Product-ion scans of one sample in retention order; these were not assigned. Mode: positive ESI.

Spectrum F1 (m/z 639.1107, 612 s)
strong (>30%): 87.0479 117.0937 380.2498 389.2516 424.2770 447.2923 482.3138 505.3398 621.4203 636.9399 637.1833 637.4362
medium (5-30%): 419.2638 438.2897

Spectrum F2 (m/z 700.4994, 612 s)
strong (>30%): 115.0794 117.0951 157.1252 175.1361 233.1765 377.2134 447.2904 490.3109 505.3342 621.4194 697.4655 697.7979 698.4482 698.9577

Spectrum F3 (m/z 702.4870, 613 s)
strong (>30%): 117.0939 133.0892 175.1357 389.2511 447.2968 699.4752 699.7239 699.9708 700.2260 700.4769
medium (5-30%): 115.0778 157.1241 438.2870 563.3747

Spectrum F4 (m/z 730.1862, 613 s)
strong (>30%): 87.0479 117.0951 175.1352 233.1760 438.2888 447.2824 496.3360 505.3264 726.8155 727.4783 727.9813 728.4884
medium (5-30%): 621.4140 679.4570

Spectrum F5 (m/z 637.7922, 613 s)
strong (>30%): 87.0500 117.0957 175.1352 233.1766 389.2496 419.2611 447.2917 453.2935 467.3122 477.3026 505.3348 563.3769 621.4174 635.1667

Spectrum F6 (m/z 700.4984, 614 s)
strong (>30%): 99.0842 117.0948 157.1249 175.1352 389.2522 447.2946 505.3387 563.3736 679.4651 697.1266 697.4629 697.7983 698.4598 698.9563

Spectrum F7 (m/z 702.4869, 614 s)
strong (>30%): 117.0941 133.0890 175.1355 233.1738 389.2525 403.2489 447.2913 505.3350 679.4584 699.4675 699.7247 699.9700 700.2199 700.4777

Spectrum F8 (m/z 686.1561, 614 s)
strong (>30%): 99.0856 117.0940 157.1050 157.1256 175.1349 233.1805 389.2511 447.2958 563.3773 621.4204 682.7004 683.1219 683.4601 684.4653

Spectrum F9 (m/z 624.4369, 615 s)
strong (>30%): 389.2538 431.2867 447.2929 505.3367 607.4034 621.4155 622.0285
medium (5-30%): 117.0962 157.1249 402.2651 433.2749 549.3620 563.3727 622.4280

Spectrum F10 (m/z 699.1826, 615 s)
strong (>30%): 115.0786 117.0947 133.0879 175.1365 374.2315 447.2942 461.2966 505.3389 563.3773 621.4221 679.4625 696.7969 697.1343 697.4661

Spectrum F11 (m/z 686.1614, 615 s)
strong (>30%): 87.0483 99.0850 115.0792 117.0956 175.1369 233.1783 447.2937 448.2944 505.3381 563.3760 679.4601 682.4693 683.1377 684.4629

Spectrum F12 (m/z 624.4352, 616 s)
strong (>30%): 624.4260
medium (5-30%): 117.0946 373.2429 389.2524 431.2814 433.2817 447.2946 460.2985 505.3344 549.3666 563.3772 607.4037 621.4166 622.0281

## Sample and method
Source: Mus musculus
MS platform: impact
Sample: time: day 0 post-infection; infection phase: pre; material: feces; treatment: uninfected control; extract: 50% methanol; latitude and longitude as deposited: 32.84 N, 117.26 W; health: healthy; method: LC-MS C18 positive ESI, maXis Impact
